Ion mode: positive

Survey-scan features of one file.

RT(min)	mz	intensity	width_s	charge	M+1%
1.02	839.117	1.3e1	3	-	-
1.03	476.148	6.7e1	5	-	-
1.03	134.043	3.7e1	5	-	-
1.03	265.010	3.0e1	3	-	-
1.03	565.045	1.4e1	4	-	-
1.04	457.004	2.2e1	3	-	-
1.04	531.060	1.9e1	6	-	-
1.05	348.068	3.6e1	6	-	-
1.05	495.006	3.3e1	8	-	-
1.05	175.111	2.1e1	3	-	-
1.05	397.020	1.8e1	4	-	-
1.06	859.086	5.1e1	2	-	-
1.06	396.023	4.7e1	20	-	-
1.06	174.887	1.7e1	4	-	-
1.06	115.033	1.4e1	3	-	-
1.07	494.994	2.6e1	5	-	-
1.07	261.036	2.5e1	6	-	-
1.07	116.064	1.6e1	5	-	-
1.07	189.040	1.6e1	5	-	-
1.09	275.983	3.8e1	8	-	-
1.11	433.012	1.7e1	2	-	-
1.12	365.094	3.1e1	4	-	-
1.12	277.027	4.9e1	4	-	-
1.12	322.957	1.8e1	4	-	-
1.13	265.010	2.3e1	3	-	-
1.13	134.042	2.1e1	5	-	-
1.13	113.960	1.9e1	7	-	-
1.15	113.016	1.8e1	4	-	-
1.17	147.069	3.7e1	3	-	-
1.18	169.009	4.8e1	4	-	-
1.18	280.934	1.8e1	5	-	-
1.18	141.013	1.6e1	4	-	-
1.19	276.118	5.2e1	4	-	-
1.19	189.033	1.4e1	3	-	-
1.20	383.073	5.9e1	7	-	-
1.20	147.072	2.8e1	2	-	-
1.20	175.121	1.2e1	5	-	-
1.21	130.965	1.6e1	5	-	-
1.23	365.095	2.1e1	5	-	-
1.23	242.981	5.2e1	2	-	-
1.23	147.077	2.6e1	4	-	-
1.25	514.112	5.3e1	4	-	-
1.25	277.093	3.9e1	3	-	-
1.25	133.059	2.2e1	4	-	-
1.26	338.089	2.0e1	4	-	-
1.26	495.019	1.5e1	4	-	-
1.29	113.964	1.6e1	5	-	-
1.29	128.950	1.6e1	18	-	-
1.30	101.019	1.9e1	5	-	-
1.30	273.962	1.1e1	3	-	-
1.31	136.057	5.0e1	2	-	-
1.31	115.035	2.0e1	16	-	-
1.32	486.083	2.2e1	3	-	-
1.32	152.053	2.1e1	3	-	-
1.32	112.048	1.5e1	3	-	-
1.33	277.027	6.2e1	7	-	-
1.33	189.039	1.9e1	9	-	-
1.34	148.057	3.7e1	3	-	-
1.34	124.036	3.6e1	3	-	-
1.34	127.035	2.2e1	6	-	-
1.34	263.008	4.1e1	9	-	-
1.34	157.007	2.5e1	7	-	-
1.35	166.992	2.4e1	3	-	-
1.35	113.021	1.9e1	5	-	-
1.36	141.956	3.3e1	16	-	-
1.40	148.053	2.4e1	5	-	-
1.42	175.022	1.5e1	4	-	-
1.43	102.053	1.0e1	5	-	-
1.44	104.051	4.6e1	5	-	-
1.44	393.974	2.6e1	3	-	-
1.44	125.023	2.0e1	3	-	-
1.44	151.061	1.8e1	4	-	-
1.44	453.953	1.7e1	5	-	-
1.45	104.103	2.8e1	9	-	-
1.45	275.006	1.2e1	4	-	-
1.45	419.964	1.8e1	4	-	-
1.45	589.047	1.4e1	5	-	-
1.45	463.973	1.3e1	6	-	-
1.45	426.005	1.1e1	6	-	-
1.46	158.959	2.7e1	11	-	-
1.46	392.977	1.4e1	3	-	-
1.47	320.140	4.1e1	6	-	-
1.48	307.072	2.8e1	8	-	-
1.48	664.100	2.4e1	6	-	-
1.49	450.973	4.6e1	7	-	-
1.49	275.002	1.4e1	2	-	-
1.50	187.016	1.3e1	6	-	-
1.50	421.026	1.1e1	5	-	-
1.51	113.021	5.0e1	7	-	-
1.51	405.978	4.9e1	5	-	-
1.51	222.057	3.7e1	5	-	-
1.51	230.986	3.3e1	3	-	-
1.51	589.059	2.5e1	4	1	25
1.51	442.978	1.5e1	3	-	-
1.51	465.976	1.1e1	10	-	-
1.51	143.028	4.4e1	8	-	-
1.51	365.082	1.4e1	4	-	-
1.52	409.010	3.1e1	7	-	-
1.52	148.057	2.7e1	12	-	-
1.52	277.025	2.1e1	5	-	-
